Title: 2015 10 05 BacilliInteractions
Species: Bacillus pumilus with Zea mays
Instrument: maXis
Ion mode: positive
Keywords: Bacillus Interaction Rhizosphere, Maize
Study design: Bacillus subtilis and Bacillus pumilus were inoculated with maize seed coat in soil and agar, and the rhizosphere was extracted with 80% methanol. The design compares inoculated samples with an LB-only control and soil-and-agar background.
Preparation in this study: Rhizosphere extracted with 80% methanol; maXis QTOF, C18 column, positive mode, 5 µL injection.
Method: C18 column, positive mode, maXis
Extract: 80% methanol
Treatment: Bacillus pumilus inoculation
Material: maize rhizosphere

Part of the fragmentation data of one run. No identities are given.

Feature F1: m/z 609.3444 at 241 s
609.343 100
570.855 4
548.142 4
531.266 4
524.082 4
506.526 4
478.968 4
462.875 4
453.212 4
453.140 5
447.525 3
447.302 4
396.040 3
390.017 4
389.052 4
351.110 4
338.157 5
303.125 4
282.027 4
256.228 4
203.071 4
127.121 4

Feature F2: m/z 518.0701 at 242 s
450.262 12
391.019 12
367.044 18
366.036 100
356.991 13
338.091 12
332.010 12
320.030 12
309.177 14
294.970 12
287.087 13
257.018 15
239.054 15
211.989 14
199.015 19
198.979 16
185.001 28
173.098 12
172.099 20
165.993 17
155.007 14
151.177 13

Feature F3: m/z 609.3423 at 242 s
609.344 100
607.316 16
577.496 9
489.881 7
486.367 7
387.097 7
373.724 9
342.897 9
306.850 7
269.074 9
227.150 8
219.146 8
216.985 7
216.143 8
185.137 8
171.075 8
166.092 7
123.118 8
110.074 7
99.041 7
98.978 9
95.092 9

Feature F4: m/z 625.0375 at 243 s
623.031 32
622.028 100
558.015 6
541.007 4
540.005 15
477.990 7
475.991 4

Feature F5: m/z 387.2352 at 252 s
387.235 100
385.136 3
326.987 2
302.346 3
265.081 2
264.049 2
252.758 3
249.146 2
227.954 2
227.072 3
213.111 2
205.136 2
190.055 2
186.031 2
173.062 2
163.108 4
145.106 2
141.103 2
123.957 2
121.066 2
114.954 2
84.081 2

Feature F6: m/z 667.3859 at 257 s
667.385 73
665.315 5
635.160 5
624.028 5
623.030 20
622.026 100
607.048 5
560.137 5
558.006 7
540.009 13
534.239 5
531.087 5
493.103 6
481.259 5
477.989 7
389.201 5
270.926 6
248.989 8
224.086 6
127.114 7
105.072 5
91.056 7

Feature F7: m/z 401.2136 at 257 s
401.213 60
399.179 13
332.927 10
331.209 27
330.192 17
329.195 100
327.033 11
309.059 11
304.143 10
291.938 12
264.075 10
263.113 10
227.042 13
215.106 10
171.142 10
151.033 10
149.097 9
131.090 9
115.959 29
113.963 15
93.077 11
91.057 10

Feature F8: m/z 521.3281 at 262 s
521.327 100
504.756 9
501.248 9
501.211 11
428.494 10
348.097 10
298.082 9
291.171 9
291.134 11
286.158 9
274.245 10
240.147 9
217.163 9
212.032 9
187.155 10
173.109 9
172.098 9
160.007 10
133.071 10
125.049 9
109.038 11
89.064 15

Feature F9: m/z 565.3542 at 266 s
565.353 100
563.455 12
563.292 12
530.159 14
448.716 11
418.088 11
385.152 12
352.897 14
335.996 11
320.992 11
310.003 11
292.948 11
285.102 11
276.009 15
239.111 11
238.968 11
215.141 13
204.888 11
203.071 11
161.063 11
100.082 13
84.081 12

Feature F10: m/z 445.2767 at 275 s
445.276 100
431.850 2
425.156 2
375.176 2
333.007 2
241.153 2
229.089 2
227.129 2
227.024 2
225.084 2
219.128 2
213.148 2
213.099 2
213.056 2
213.012 2
172.101 3
149.094 2
145.101 2
127.038 2
122.059 2
99.044 2
75.002 2

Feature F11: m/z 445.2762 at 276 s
445.276 100
443.245 4
426.110 3
407.156 3
399.239 2
387.238 3
357.176 3
279.133 3
266.939 3
247.173 3
189.048 2
187.108 3
187.071 2
176.046 3
172.101 3
163.116 3
146.099 3
126.071 3
121.100 2
109.030 3
99.046 3
89.068 3

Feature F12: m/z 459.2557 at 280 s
459.256 100
389.247 25
388.237 13
387.236 80
359.235 9
330.205 9
329.198 9
321.246 9
318.032 10
290.181 9
281.139 9
266.218 10
232.082 9
229.126 10
225.096 9
211.091 10
199.037 9
189.026 10
172.094 9
165.100 9
145.027 9
107.063 10

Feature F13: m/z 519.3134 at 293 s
519.313 100
517.318 3
485.679 3
454.208 4
448.295 15
447.292 62
419.174 3
415.847 3
390.948 3
389.261 5
386.257 4
376.952 4
360.204 3
279.854 4
253.122 4
219.032 4
189.926 3
176.981 3
173.095 3
147.084 3
117.072 3
95.084 3

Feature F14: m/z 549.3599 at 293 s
549.360 100
546.343 7
364.344 7
333.065 7
293.125 9
268.129 8
253.113 8
247.042 7
245.117 6
241.171 8
229.120 7
225.117 8
217.120 7
215.111 11
171.041 8
165.125 7
159.118 7
147.048 12
142.951 7
133.088 12
116.063 7
88.050 7

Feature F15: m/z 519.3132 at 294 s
519.312 100
449.301 4
448.299 13
447.292 59
443.262 2
437.841 3
331.239 2
279.116 3
191.106 2
157.102 3
145.111 3
137.101 4

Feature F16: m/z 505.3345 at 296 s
505.332 93
503.318 100
455.217 5
422.241 4
401.061 4
395.004 4
380.950 4
371.245 8
361.953 5
307.244 4
299.152 5
280.107 4
269.136 4
239.060 4
231.132 4
216.936 5
197.031 4
187.081 5
172.097 5
171.108 4
168.944 4
105.074 6

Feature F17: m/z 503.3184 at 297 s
503.318 100
467.318 4
445.014 2
409.804 2
381.268 2
367.261 2
328.030 3
313.148 2
285.100 2
284.040 2
249.137 2
241.177 2
241.115 3
240.184 2
227.147 2
193.132 2
191.010 2
157.069 3
121.101 2
121.066 2
117.096 2
112.084 2

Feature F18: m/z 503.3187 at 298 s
503.317 100
486.231 2
457.179 3
423.340 3
421.089 2
414.243 3
404.205 3
385.144 3
379.198 2
369.271 3
369.076 2
331.398 3
318.845 3
279.193 2
199.076 3
172.093 3
142.052 3
135.087 3
121.097 3
107.087 3
99.045 4
87.046 4

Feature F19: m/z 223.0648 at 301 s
214.987 23
212.006 18
210.010 44
209.012 82
208.032 16
207.033 90
198.975 18
196.975 18
196.002 20
193.989 15
191.998 42
191.001 100
183.119 17
183.092 16
171.033 17
164.988 22
121.016 20
120.092 17
101.952 16
100.898 19
97.002 16
84.959 21

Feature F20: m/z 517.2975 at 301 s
517.299 88
498.282 6
468.660 8
464.712 8
447.295 7
446.373 8
446.279 18
445.277 100
403.130 6
391.121 7
322.855 6
244.029 7
219.105 6
217.086 9
203.153 7
198.090 8
187.120 6
175.126 7
173.083 6
164.105 6
148.047 6
107.083 10

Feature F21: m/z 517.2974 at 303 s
517.294 100
490.898 6
461.290 7
447.848 6
447.289 9
446.282 14
445.399 6
445.279 48
434.834 6
432.888 5
406.218 6
384.824 6
307.171 7
303.845 7
296.977 6
271.157 6
266.127 6
251.994 7
190.170 7
121.103 6
95.088 6
82.075 7

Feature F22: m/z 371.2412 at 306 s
371.241 100
347.063 13
330.202 16
329.193 28
327.659 13
312.128 12
297.988 11
296.936 10
289.951 11
279.080 10
256.932 11
218.858 11
216.983 11
215.037 10
202.109 10
188.065 13
177.058 10
172.096 11
159.086 12
133.091 14
109.104 10
93.069 12

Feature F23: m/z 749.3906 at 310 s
749.390 100
731.933 7
731.309 7
724.791 6
664.442 7
612.507 7
597.669 7
592.877 7
515.185 6
503.198 8
466.033 7
447.151 6
429.087 7
416.971 8
386.226 6
245.136 9
204.916 7
186.110 9
178.022 12
165.090 7
114.092 7
91.055 11

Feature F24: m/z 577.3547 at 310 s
577.356 100
575.305 8
571.307 5
561.239 5
515.303 6
506.337 14
506.043 6
505.333 46
494.283 5
472.070 6
471.056 6
454.483 6
452.882 5
332.155 5
330.144 6
272.122 5
205.056 6
195.073 5
186.115 5
164.931 5
107.093 8
102.067 7

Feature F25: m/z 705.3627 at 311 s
705.366 100
676.819 11
629.930 12
593.845 11
542.677 13
516.007 12
515.145 11
502.538 12
471.068 13
409.144 12
391.086 13
381.167 11
347.155 11
324.944 14
299.088 11
257.088 13
215.069 14
205.121 11
170.098 11
169.050 12
164.924 12
129.067 11

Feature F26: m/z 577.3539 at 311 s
577.355 100
575.290 3
530.432 3
507.337 4
506.338 15
505.333 45
461.281 2
447.295 3
429.283 4
426.077 3
420.172 2
389.243 3
385.210 4
299.136 2
293.129 2
207.142 2
206.096 2
201.132 2
189.135 3
188.966 2
154.085 2
130.999 3

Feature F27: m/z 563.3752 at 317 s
563.374 43
561.360 100
205.090 4
145.105 5
143.087 4
100.047 4

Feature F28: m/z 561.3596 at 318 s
561.359 100
559.606 2
553.284 2
516.305 4
394.084 3
378.118 4
359.167 3
347.252 2
342.147 2
281.069 2
242.191 2
227.126 2
217.114 3
214.908 2
211.101 2
172.093 2
171.121 2
159.003 2
148.021 2
146.106 2
144.080 2
143.068 2

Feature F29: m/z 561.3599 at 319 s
561.359 100
559.733 2
559.409 2
456.282 2
430.822 2
401.658 2
362.252 2
356.110 2
318.156 3
254.100 3
251.132 2
251.086 2
175.150 2
172.096 3
166.139 2
165.133 2
139.112 2
125.067 2
101.060 3
99.047 3
79.057 3
68.933 2

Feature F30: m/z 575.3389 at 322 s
575.340 100
505.338 9
504.319 9
503.320 56
432.032 5
430.006 5
427.055 5
389.040 5
385.187 5
371.253 4
332.199 5
314.878 5
300.145 5
298.120 5
282.992 5
278.111 4
271.830 5
208.105 5
184.069 5
171.010 5
139.077 4
109.067 8

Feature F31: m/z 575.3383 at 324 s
575.338 100
573.219 10
572.800 9
565.832 10
544.759 9
540.244 9
523.281 11
506.341 9
505.334 19
504.317 14
503.318 31
479.760 9
429.009 14
403.190 8
362.846 9
348.802 9
336.897 9
285.093 9
274.100 9
271.106 9
165.008 13
99.083 13

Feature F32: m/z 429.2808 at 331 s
429.282 100
389.048 6
387.234 14
384.419 7
318.170 5
313.869 6
299.208 5
281.126 6
244.912 5
244.057 6
219.058 5
205.116 6
185.145 6
168.864 6
157.056 6
138.148 6
126.040 5
119.083 6
109.074 7
107.086 6
107.048 6
91.068 6

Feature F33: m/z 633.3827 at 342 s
633.381 100
608.728 5
563.374 10
562.719 6
562.364 5
561.361 25
462.922 5
390.056 5
371.233 6
362.986 5
349.151 6
329.144 5
317.114 5
299.236 5
289.180 5
271.168 5
263.200 5
258.154 4
236.987 5
217.123 7
189.113 6
158.079 5

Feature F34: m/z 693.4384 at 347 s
693.437 100
680.983 2
656.848 2
623.418 3
622.418 5
621.417 18
612.074 2
609.357 2
493.408 2
362.869 2
325.202 2
320.925 4
304.178 2
288.163 3
179.124 2
172.097 2
166.090 2
158.012 3
136.090 3
136.041 2
129.096 2
95.090 3

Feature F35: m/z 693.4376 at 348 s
693.438 100
691.409 2
675.413 1
624.430 2
623.413 1
622.420 5
621.417 13
620.077 1
529.082 1
446.222 1
348.932 1
306.206 1
261.221 2
261.121 1
249.107 1
211.116 1
210.117 1
188.107 1
161.060 1
137.949 1
135.115 2
101.060 1

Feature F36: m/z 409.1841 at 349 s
409.182 100
346.859 12
339.230 10
331.214 10
323.150 10
304.164 11
287.071 11
265.144 11
265.077 10
230.111 11
225.114 10
222.144 12
210.085 10
205.123 20
198.129 10
187.117 11
177.126 33
159.120 10
139.075 10
127.053 11
110.035 10
87.051 15

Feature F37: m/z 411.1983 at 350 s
411.198 100
409.182 46
405.969 4
385.238 4
375.227 4
368.210 4
360.212 4
331.221 5
323.212 4
309.143 4
294.867 4
249.008 4
218.993 5
214.926 4
210.087 4
197.033 4
164.934 4
161.131 4
147.134 4
137.096 4
120.060 4
110.035 6

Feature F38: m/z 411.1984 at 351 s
411.199 100
409.182 41
353.216 8
341.231 10
329.173 8
306.962 7
270.903 7
268.041 7
267.085 9
226.886 9
219.132 8
210.087 7
204.891 7
196.127 7
186.118 7
173.135 8
166.049 7
135.077 7
131.090 8
115.960 9
110.037 7
108.091 9

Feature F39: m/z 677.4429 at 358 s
677.441 100
675.402 4
675.321 5
612.802 4
577.109 4
453.297 4
446.806 4
439.244 3
435.033 4
413.127 6
389.040 4
381.784 4
331.203 4
268.102 4
262.153 4
255.125 5
222.894 4
205.093 4
187.113 4
163.057 4
123.045 3
95.090 5

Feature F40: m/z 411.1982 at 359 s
411.199 100
409.186 22
394.289 9
366.244 10
354.798 9
331.218 11
313.211 10
277.095 16
265.116 10
251.048 10
245.186 10
235.114 9
226.886 10
216.936 9
216.207 10
171.111 9
164.120 12
159.006 11
136.074 10
128.956 9
101.951 9
99.044 12

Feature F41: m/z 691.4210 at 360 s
691.421 100
689.423 7
688.433 6
674.958 5
620.410 7
619.405 19
602.026 7
566.224 5
562.359 5
561.375 6
524.760 6
502.841 5
356.925 6
326.915 6
296.892 5
236.118 5
217.056 5
175.126 5
133.100 5
124.077 5
117.087 6
102.073 5

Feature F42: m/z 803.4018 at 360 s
803.402 100
737.508 4
731.377 4
644.015 4
617.378 4
613.029 4
582.212 4
567.988 4
499.082 4
479.995 5
468.048 4
452.764 4
426.985 4
426.956 4
411.207 4
339.180 4
316.198 5
292.231 6
255.119 5
227.918 4
200.033 4
152.054 6

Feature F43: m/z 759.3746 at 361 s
759.374 100
710.252 4
655.310 4
436.191 4
421.290 5
407.312 4
397.283 3
380.193 3
372.184 4
341.966 4
339.291 3
334.845 4
291.252 3
271.093 3
199.095 4
175.105 3
161.117 4
148.076 4
139.051 4
132.075 4
103.075 5
81.071 4

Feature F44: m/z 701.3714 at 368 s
701.369 100
662.337 7
599.016 7
577.807 7
459.140 7
349.058 8
304.240 8
304.164 8
296.916 8
288.203 7
279.126 7
266.211 7
261.763 8
247.057 7
207.008 7
188.106 7
185.047 8
173.098 7
172.949 7
172.098 10
144.076 9
142.830 9

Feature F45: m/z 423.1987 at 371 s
423.199 100
420.914 3
371.092 3
331.402 3
316.170 3
313.204 4
309.132 4
269.896 3
243.098 3
211.097 3
210.089 8
206.045 3
173.059 3
172.096 3
169.105 3
156.034 4
144.004 3
134.109 3
123.039 8
118.975 3
110.033 4
85.984 3

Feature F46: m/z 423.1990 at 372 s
423.199 100
421.293 4
421.191 4
363.135 4
331.217 7
321.217 5
313.207 5
295.192 6
283.110 4
263.136 4
251.152 4
234.085 4
210.085 21
164.939 4
161.132 4
161.017 4
147.079 4
123.042 10
112.961 4
110.035 19
88.054 4
81.070 5

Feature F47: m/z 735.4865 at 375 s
735.484 100
733.397 4
727.551 5
563.139 6
532.720 4
513.378 4
470.806 4
466.832 4
459.043 4
353.825 5
347.163 4
330.162 5
254.912 4
251.184 4
249.915 5
221.132 4
210.120 4
166.095 5
158.973 4
153.021 4
144.080 4
137.056 4

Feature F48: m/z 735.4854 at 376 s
735.485 100
698.397 4
679.463 4
668.805 4
570.903 4
514.969 5
511.146 5
496.221 5
453.014 4
447.790 5
367.161 5
344.073 4
335.210 4
302.222 5
270.969 4
257.816 5
223.093 5
177.113 5
172.098 5
164.937 6
156.952 6
85.026 5

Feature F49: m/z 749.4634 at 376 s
749.463 100
745.068 7
711.191 6
679.050 7
677.440 13
611.494 6
601.740 6
586.086 6
580.980 7
492.772 7
434.366 6
424.827 6
385.304 6
339.207 6
286.122 7
254.091 6
251.130 6
216.939 7
186.110 6
131.072 10
129.052 8
102.065 11

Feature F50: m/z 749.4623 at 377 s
749.464 100
747.460 8
747.055 8
679.466 13
677.445 16
471.164 11
431.776 7
369.206 7
367.211 8
367.168 9
367.142 8
352.107 8
351.182 8
319.975 7
309.153 9
241.094 8
233.125 7
225.171 12
210.146 8
131.074 9
129.056 8
93.069 10

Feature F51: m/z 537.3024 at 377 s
537.302 100
497.333 9
478.816 8
450.229 6
441.301 7
438.407 9
435.121 8
425.273 7
416.727 6
409.876 8
367.159 7
328.863 6
300.882 6
283.066 6
263.132 6
261.969 7
198.964 7
177.934 7
158.079 8
132.077 7
116.074 7
113.061 10

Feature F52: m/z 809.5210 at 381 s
809.520 100
795.596 2
738.514 3
737.497 5
729.327 2
717.616 2
695.159 2
656.838 2
644.012 2
597.772 2
510.512 2
502.253 2
486.569 2
419.337 2
367.169 2
268.116 2
208.114 2
189.124 2
189.105 2
172.098 2
131.071 4
117.057 2

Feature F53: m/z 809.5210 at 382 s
809.520 100
790.249 1
789.009 1
738.503 2
737.581 2
737.500 6
696.265 2
676.436 1
639.773 2
628.633 2
622.031 2
577.081 1
566.134 1
535.559 1
507.023 2
379.004 2
269.155 1
144.080 2
131.069 5
107.965 1
99.081 2
80.951 2

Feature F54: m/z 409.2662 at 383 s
409.266 100
369.202 15
341.232 21
314.849 15
311.809 16
306.227 14
282.862 17
282.120 15
277.928 16
277.176 15
276.022 15
192.067 20
187.063 18
185.016 18
182.010 15
177.036 15
148.118 21
127.006 15
114.099 15
112.995 16
107.056 14
59.907 16

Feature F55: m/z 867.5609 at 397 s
867.562 100
865.552 3
865.059 2
863.624 2
845.785 2
796.545 3
795.547 2
644.080 2
526.738 2
402.860 2
375.948 2
361.140 2
327.174 2
313.176 2
310.938 2
303.900 2
213.134 2
172.101 2
149.133 2
133.103 2
131.071 4
120.991 2

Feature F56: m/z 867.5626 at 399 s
867.563 100
865.886 2
796.552 2
795.524 4
670.080 2
615.803 3
612.916 2
561.253 2
540.313 2
539.289 2
432.193 2
413.115 2
408.195 2
364.803 2
305.202 2
215.124 2
172.101 2
147.046 2
131.072 3
117.096 2
107.046 2
101.093 2

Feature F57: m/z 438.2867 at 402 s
438.287 100
436.353 14
409.116 13
327.246 14
327.156 56
323.241 17
321.887 16
319.076 14
313.162 15
304.938 13
272.243 13
242.160 16
216.187 16
194.108 14
183.113 15
163.156 17
159.076 18
136.074 13
120.937 13
119.092 13
118.853 14
109.069 13

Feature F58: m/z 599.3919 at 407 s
599.388 100
596.950 8
578.390 7
559.345 6
468.036 6
341.698 7
331.217 6
315.195 9
269.116 6
251.253 6
249.168 7
221.141 8
181.086 7
177.113 16
173.096 7
168.105 6
144.077 6
133.088 19
131.092 7
117.091 7
87.044 6
84.960 7

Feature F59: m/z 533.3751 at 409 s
519.182 50
495.355 100
487.323 48
476.460 46
438.790 53
401.164 42
357.124 45
349.229 41
345.923 43
326.947 50
295.154 50
277.216 43
242.991 72
227.108 43
202.060 56
175.032 56
172.094 40
166.093 43
141.976 40
137.129 46
124.084 60
109.075 47

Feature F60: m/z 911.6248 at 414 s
911.626 100
801.995 1
788.171 1
741.403 1
627.300 1
491.079 1
487.209 1
465.029 1
454.695 1
365.137 1
354.158 1
309.125 1
292.856 1
233.177 3
230.138 1
176.142 1
173.125 1
172.099 1
158.124 1
130.083 1
130.045 1
117.089 2
